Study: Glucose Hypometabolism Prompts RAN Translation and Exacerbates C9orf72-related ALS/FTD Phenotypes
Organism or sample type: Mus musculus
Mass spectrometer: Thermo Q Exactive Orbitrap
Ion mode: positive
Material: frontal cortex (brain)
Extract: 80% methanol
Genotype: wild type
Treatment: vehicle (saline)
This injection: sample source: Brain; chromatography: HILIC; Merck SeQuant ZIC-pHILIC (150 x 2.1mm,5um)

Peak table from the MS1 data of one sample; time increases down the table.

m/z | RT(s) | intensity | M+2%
241.048 | 730 | 2.6e5 | -
469.048 | 730 | 1.3e5 | -
346.039 | 730 | 7.5e4 | -
136.075 | 730 | 7.3e4 | -
263.086 | 730 | 6.9e4 | -
405.198 | 730 | 4.5e4 | -
588.084 | 730 | 4.2e4 | -
136.021 | 730 | 2.8e4 | -
401.246 | 730 | 2.4e4 | -
630.068 | 731 | 1.5e5 | -
422.034 | 731 | 9.8e4 | -
257.149 | 731 | 6.3e4 | -
405.008 | 731 | 4.5e4 | -
652.050 | 731 | 3.7e4 | -
231.133 | 731 | 2.7e4 | -
113.090 | 731 | 2.5e4 | -
393.296 | 731 | 2.3e4 | -
271.035 | 732 | 1.1e5 | -
228.195 | 732 | 6.7e4 | -
244.092 | 732 | 6.5e4 | -
291.154 | 732 | 5.1e4 | -
290.144 | 732 | 5.1e4 | -
795.111 | 732 | 2.8e4 | -
132.071 | 732 | 2.8e4 | -
140.037 | 732 | 2.6e4 | -
140.034 | 732 | 2.5e4 | -
147.083 | 732 | 2.2e4 | -
84.057 | 732 | 2.1e4 | -
237.107 | 733 | 6.3e4 | -
490.072 | 733 | 5.1e4 | -
233.041 | 733 | 5.1e4 | -
206.077 | 733 | 5.1e4 | -
524.101 | 733 | 4.7e4 | -
427.030 | 733 | 3.3e4 | -
776.080 | 733 | 3.0e4 | -
130.122 | 733 | 2.8e4 | -
96.063 | 733 | 2.6e4 | -
132.080 | 733 | 2.6e4 | -
956.131 | 733 | 2.4e4 | -
242.230 | 733 | 2.0e4 | -
70.065 | 733 | 1.9e4 | -
371.035 | 735 | 2.5e5 | -
697.099 | 735 | 4.4e4 | -
217.106 | 735 | 3.6e4 | -
194.153 | 735 | 2.7e4 | -
351.040 | 736 | 4.2e4 | -
273.147 | 736 | 2.8e4 | -
178.072 | 736 | 2.4e4 | -
188.055 | 737 | 5.6e4 | -
203.048 | 737 | 4.9e4 | -
132.081 | 737 | 2.8e4 | -
182.092 | 737 | 1.9e4 | -
218.211 | 737 | 1.8e4 | -
447.030 | 738 | 8.8e4 | -
255.064 | 738 | 8.3e4 | -
706.063 | 738 | 7.8e4 | -
212.084 | 738 | 4.9e4 | -
212.086 | 738 | 4.8e4 | -
140.070 | 738 | 4.5e4 | -
98.060 | 738 | 3.0e4 | -
579.072 | 738 | 2.9e4 | -
260.010 | 738 | 2.4e4 | -
193.133 | 738 | 2.2e4 | -
159.099 | 738 | 2.0e4 | -
129.146 | 738 | 1.9e4 | -
126.055 | 740 | 3.2e5 | -
168.065 | 740 | 2.7e5 | -
459.901 | 740 | 4.2e4 | -
116.052 | 740 | 3.5e4 | -
666.929 | 740 | 3.5e4 | -
127.039 | 740 | 3.3e4 | -
163.125 | 740 | 3.3e4 | -
163.126 | 740 | 2.9e4 | -
218.983 | 740 | 2.6e4 | -
379.935 | 740 | 2.5e4 | -
266.087 | 740 | 2.0e4 | -
253.007 | 741 | 1.8e5 | -
487.115 | 741 | 5.2e4 | -
176.961 | 741 | 3.6e4 | -
137.059 | 741 | 2.2e4 | -
170.117 | 741 | 2.1e4 | -
108.044 | 741 | 1.9e4 | -
231.026 | 742 | 2.9e5 | -
433.886 | 742 | 2.7e5 | -
336.893 | 742 | 2.1e5 | -
254.041 | 742 | 1.1e5 | -
98.984 | 742 | 6.2e4 | -
414.895 | 742 | 2.7e4 | -
316.960 | 742 | 2.4e4 | -
399.903 | 742 | 2.1e4 | -
476.825 | 742 | 2.0e4 | -
213.015 | 743 | 3.1e5 | -
112.050 | 743 | 1.4e5 | -
140.010 | 743 | 1.4e5 | -
353.919 | 743 | 1.2e5 | -
116.010 | 743 | 1.1e5 | -
196.960 | 743 | 9.2e4 | -
256.927 | 743 | 7.9e4 | -
400.899 | 743 | 6.9e4 | -
311.963 | 743 | 5.1e4 | -
392.914 | 743 | 4.8e4 | -
294.937 | 743 | 4.4e4 | -
507.917 | 743 | 4.3e4 | -
409.940 | 743 | 4.3e4 | -
396.859 | 743 | 2.9e4 | -
218.942 | 743 | 2.8e4 | -
217.987 | 743 | 2.5e4 | -
605.893 | 743 | 2.3e4 | -
370.958 | 743 | 1.9e4 | -
97.028 | 745 | 1.5e5 | -
262.139 | 745 | 5.7e4 | -
450.924 | 745 | 4.5e4 | -
531.862 | 745 | 4.2e4 | -
195.005 | 745 | 2.9e4 | -
654.768 | 745 | 2.8e4 | -
557.858 | 745 | 2.4e4 | -
279.004 | 745 | 2.3e4 | -
103.955 | 745 | 2.2e4 | -
438.841 | 746 | 2.3e5 | -
573.818 | 746 | 4.1e4 | -
292.078 | 746 | 3.8e4 | -
304.078 | 746 | 3.7e4 | -
163.139 | 746 | 3.3e4 | -
514.835 | 746 | 2.9e4 | -
308.108 | 746 | 2.6e4 | -
300.083 | 746 | 2.6e4 | -
493.852 | 746 | 2.1e4 | -
629.839 | 746 | 2.0e4 | -
540.832 | 747 | 3.7e4 | -
202.107 | 747 | 2.6e4 | -
290.145 | 747 | 2.3e4 | -
120.966 | 747 | 2.0e4 | -
671.794 | 747 | 2.0e4 | -
556.791 | 747 | 1.9e4 | -
278.063 | 748 | 8.0e4 | -
260.052 | 748 | 6.8e4 | -
145.049 | 748 | 3.9e4 | -
108.068 | 748 | 2.4e4 | -
284.010 | 748 | 2.2e4 | -
261.036 | 750 | 9.3e4 | -
578.773 | 750 | 2.4e4 | -
322.089 | 750 | 2.3e4 | -
284.052 | 750 | 2.3e4 | -
291.129 | 751 | 3.0e5 | -
243.026 | 751 | 2.4e5 | -
191.066 | 751 | 1.4e5 | -
283.018 | 751 | 5.8e4 | -
263.052 | 751 | 3.7e4 | -
477.911 | 751 | 3.3e4 | -
132.072 | 751 | 1.9e4 | -
451.165 | 751 | 1.8e4 | -
203.150 | 752 | 2.9e5 | -
235.912 | 752 | 3.3e4 | -
276.107 | 752 | 3.1e4 | -
218.065 | 752 | 2.4e4 | -
146.027 | 753 | 1.3e5 | -
212.105 | 753 | 4.5e4 | -
185.128 | 753 | 4.0e4 | -
165.008 | 753 | 2.8e4 | -
210.169 | 753 | 2.3e4 | -
132.081 | 753 | 2.3e4 | -
286.068 | 755 | 3.7e4 | -
562.153 | 756 | 1.4e5 | -
416.871 | 756 | 5.0e4 | -
460.822 | 756 | 5.0e4 | -
484.115 | 756 | 3.5e4 | -
446.104 | 756 | 2.5e4 | -
676.750 | 756 | 1.8e4 | -
432.367 | 757 | 2.8e4 | -
104.090 | 757 | 2.6e4 | -
444.269 | 757 | 2.4e4 | -
135.101 | 757 | 1.9e4 | -
358.875 | 759 | 8.5e4 | -
125.090 | 759 | 2.4e4 | -
498.807 | 759 | 2.2e4 | -
182.138 | 759 | 2.1e4 | -
369.248 | 760 | 8.1e4 | -
163.125 | 760 | 3.5e4 | -
265.055 | 760 | 1.8e4 | -
243.073 | 761 | 1.5e5 | -
300.191 | 761 | 2.4e4 | -
188.115 | 763 | 5.8e4 | -
212.148 | 763 | 3.9e4 | -
375.222 | 763 | 3.4e4 | -
404.094 | 763 | 2.8e4 | -
273.036 | 764 | 1.9e5 | -
137.065 | 764 | 5.8e4 | -
313.028 | 764 | 4.7e4 | -
291.046 | 764 | 4.4e4 | -
273.147 | 764 | 4.4e4 | -
290.063 | 764 | 3.2e4 | -
338.900 | 764 | 2.3e4 | -
316.078 | 765 | 1.4e5 | -
219.005 | 765 | 5.9e4 | -
237.015 | 765 | 5.0e4 | -
459.114 | 765 | 2.7e4 | -
140.037 | 765 | 2.6e4 | -
119.081 | 765 | 2.1e4 | -
132.081 | 765 | 2.0e4 | -
278.909 | 765 | 1.9e4 | -
308.074 | 766 | 4.6e4 | -
233.914 | 766 | 3.1e4 | -
478.833 | 766 | 2.4e4 | -
106.065 | 766 | 1.9e4 | -
123.099 | 766 | 1.8e4 | -
321.057 | 768 | 5.9e4 | -
380.857 | 768 | 4.9e4 | -
179.127 | 768 | 3.5e4 | -
224.185 | 768 | 2.9e4 | -
303.046 | 769 | 1.5e5 | -
163.125 | 769 | 3.2e4 | -
163.127 | 769 | 2.8e4 | -
343.039 | 769 | 2.7e4 | -
195.122 | 770 | 1.4e5 | -
357.248 | 770 | 6.7e4 | -
240.924 | 770 | 5.4e4 | -
304.078 | 770 | 2.8e4 | -
449.076 | 772 | 5.1e4 | -
76.076 | 772 | 3.5e4 | -
418.841 | 772 | 2.6e4 | -
262.906 | 773 | 3.9e4 | -
300.891 | 773 | 2.6e4 | -
158.922 | 773 | 2.3e4 | -
164.930 | 773 | 1.9e4 | -
197.092 | 773 | 1.8e4 | -
186.016 | 774 | 2.4e4 | -
302.062 | 774 | 2.3e4 | -
173.078 | 776 | 1.8e4 | -
273.047 | 777 | 8.5e4 | -
212.105 | 777 | 3.6e4 | -
163.140 | 777 | 3.3e4 | -
380.111 | 777 | 2.0e4 | -
688.135 | 777 | 2.0e4 | -
167.117 | 777 | 1.9e4 | -
100.039 | 778 | 3.1e4 | -
141.102 | 778 | 2.8e4 | -
225.123 | 778 | 1.8e4 | -
151.096 | 779 | 2.5e5 | -
709.790 | 779 | 6.0e4 | -
346.123 | 779 | 5.8e4 | -
623.954 | 779 | 2.4e4 | -
177.102 | 781 | 1.9e5 | -
189.149 | 781 | 1.0e5 | -
709.933 | 781 | 7.7e4 | -
431.175 | 781 | 6.6e4 | -
212.084 | 781 | 5.4e4 | -
290.268 | 781 | 5.0e4 | -
212.105 | 781 | 4.4e4 | -
189.146 | 781 | 3.8e4 | -
161.128 | 781 | 3.6e4 | -
190.097 | 781 | 3.2e4 | -
231.133 | 781 | 2.8e4 | -
148.073 | 781 | 2.1e4 | -
559.156 | 781 | 2.0e4 | -
601.973 | 781 | 1.9e4 | -
174.148 | 781 | 1.8e4 | -
160.075 | 782 | 2.1e5 | -
194.117 | 782 | 1.9e5 | -
442.041 | 782 | 7.6e4 | -
405.160 | 782 | 6.7e4 | -
621.318 | 782 | 6.7e4 | -
417.160 | 782 | 5.1e4 | -
506.004 | 782 | 4.3e4 | -
164.081 | 782 | 3.4e4 | -
484.022 | 782 | 2.8e4 | -
543.989 | 782 | 2.6e4 | -
153.040 | 782 | 2.5e4 | -
393.296 | 782 | 2.0e4 | -
727.121 | 783 | 2.0e5 | -
190.107 | 783 | 1.3e5 | -
258.109 | 783 | 1.1e5 | -
186.123 | 783 | 8.4e4 | -
519.177 | 783 | 6.7e4 | -
155.117 | 783 | 6.3e4 | -
170.092 | 783 | 5.6e4 | -
749.102 | 783 | 4.8e4 | -
522.007 | 783 | 3.5e4 | -
308.105 | 783 | 2.8e4 | -
96.063 | 783 | 2.2e4 | -
91.014 | 783 | 2.2e4 | -
306.074 | 783 | 2.2e4 | -
373.320 | 783 | 2.0e4 | -
199.038 | 783 | 1.8e4 | -
190.156 | 784 | 1.1e5 | -
329.073 | 784 | 8.4e4 | -
366.095 | 784 | 6.9e4 | -
710.219 | 784 | 6.8e4 | -
828.087 | 784 | 6.0e4 | -
402.020 | 784 | 4.9e4 | -
243.026 | 784 | 4.8e4 | -
462.040 | 784 | 4.2e4 | -
291.117 | 784 | 4.0e4 | -
422.104 | 784 | 3.9e4 | -
308.108 | 784 | 3.7e4 | -
315.157 | 784 | 3.0e4 | -
374.154 | 784 | 2.9e4 | -
709.646 | 784 | 2.9e4 | -
575.151 | 784 | 2.9e4 | -
323.089 | 784 | 2.9e4 | -
408.027 | 784 | 2.8e4 | -
554.076 | 784 | 2.6e4 | -
232.117 | 784 | 2.4e4 | -
208.133 | 784 | 2.3e4 | -
161.092 | 784 | 2.1e4 | -
251.069 | 784 | 2.0e4 | -
611.182 | 784 | 1.8e4 | -
144.138 | 786 | 8.7e4 | -
621.443 | 786 | 5.9e4 | -
383.216 | 786 | 3.8e4 | -
828.421 | 786 | 3.5e4 | -
624.093 | 786 | 3.1e4 | -
364.045 | 786 | 3.0e4 | -
260.034 | 786 | 2.7e4 | -
131.089 | 786 | 2.6e4 | -
173.128 | 786 | 2.3e4 | -
246.133 | 786 | 1.8e4 | -
178.992 | 787 | 5.0e4 | -
930.117 | 787 | 3.7e4 | -
205.154 | 787 | 3.4e4 | -
189.173 | 787 | 2.1e4 | -
193.097 | 787 | 2.1e4 | -
253.179 | 787 | 1.9e4 | -
952.097 | 787 | 1.9e4 | -
278.062 | 788 | 2.9e5 | -
216.160 | 788 | 3.8e4 | -
302.062 | 788 | 3.8e4 | -
298.186 | 788 | 3.8e4 | -
198.075 | 788 | 3.3e4 | -
147.070 | 788 | 2.0e4 | -
313.175 | 788 | 1.9e4 | -
359.084 | 789 | 2.9e5 | -
589.042 | 789 | 1.3e5 | -
124.058 | 789 | 1.1e5 | -
538.082 | 789 | 8.8e4 | -
283.018 | 789 | 6.4e4 | -
241.154 | 789 | 6.2e4 | -
334.123 | 789 | 6.0e4 | -
212.085 | 789 | 5.6e4 | -
567.060 | 789 | 5.6e4 | -
621.568 | 789 | 3.8e4 | -
351.067 | 789 | 2.7e4 | -
232.169 | 789 | 2.5e4 | -
665.037 | 789 | 2.3e4 | -
129.146 | 789 | 2.1e4 | -
180.065 | 789 | 2.1e4 | -
119.089 | 791 | 9.1e4 | -
191.066 | 791 | 8.1e4 | -
262.050 | 791 | 6.4e4 | -
621.192 | 791 | 3.1e4 | -
215.094 | 791 | 3.0e4 | -
828.588 | 791 | 2.8e4 | -
118.065 | 791 | 2.1e4 | -
333.057 | 791 | 2.0e4 | -
365.206 | 791 | 1.9e4 | -
140.010 | 791 | 1.9e4 | -
174.148 | 792 | 1.8e4 | -
828.255 | 793 | 5.6e4 | -
611.024 | 793 | 3.3e4 | -
149.023 | 793 | 1.9e4 | -
163.125 | 794 | 3.4e4 | -
380.856 | 794 | 1.8e4 | -
611.182 | 794 | 1.8e4 | -
744.080 | 796 | 9.6e4 | -
248.087 | 796 | 4.9e4 | -
214.070 | 797 | 3.5e4 | -
149.080 | 797 | 2.3e4 | -
529.983 | 797 | 2.0e4 | -
209.091 | 797 | 1.7e4 | -
508.001 | 798 | 1.8e5 | -
488.189 | 798 | 9.7e4 | -
278.099 | 798 | 9.2e4 | -
710.362 | 798 | 5.9e4 | -
321.066 | 798 | 3.9e4 | -
315.057 | 798 | 2.9e4 | -
235.080 | 798 | 2.8e4 | -
115.050 | 798 | 2.5e4 | -
244.190 | 798 | 2.3e4 | -
710.505 | 798 | 2.1e4 | -
173.164 | 798 | 1.9e4 | -
299.084 | 799 | 3.4e5 | -
419.042 | 799 | 2.3e4 | -
178.035 | 799 | 1.9e4 | -
710.076 | 801 | 8.3e4 | -
260.076 | 801 | 7.3e4 | -
320.108 | 801 | 5.7e4 | -
300.890 | 801 | 3.1e4 | -
288.047 | 802 | 2.0e4 | -
191.081 | 802 | 1.9e4 | -
117.102 | 803 | 5.9e4 | -
147.112 | 803 | 2.2e4 | -
178.122 | 803 | 2.1e4 | -
290.097 | 805 | 3.3e4 | -
183.112 | 805 | 1.8e4 | -
402.976 | 806 | 2.6e4 | -
83.062 | 806 | 1.9e4 | -
339.013 | 806 | 1.9e4 | -
305.000 | 807 | 4.3e4 | -
189.098 | 807 | 2.8e4 | -
285.068 | 808 | 3.6e4 | -
191.113 | 808 | 3.3e4 | -
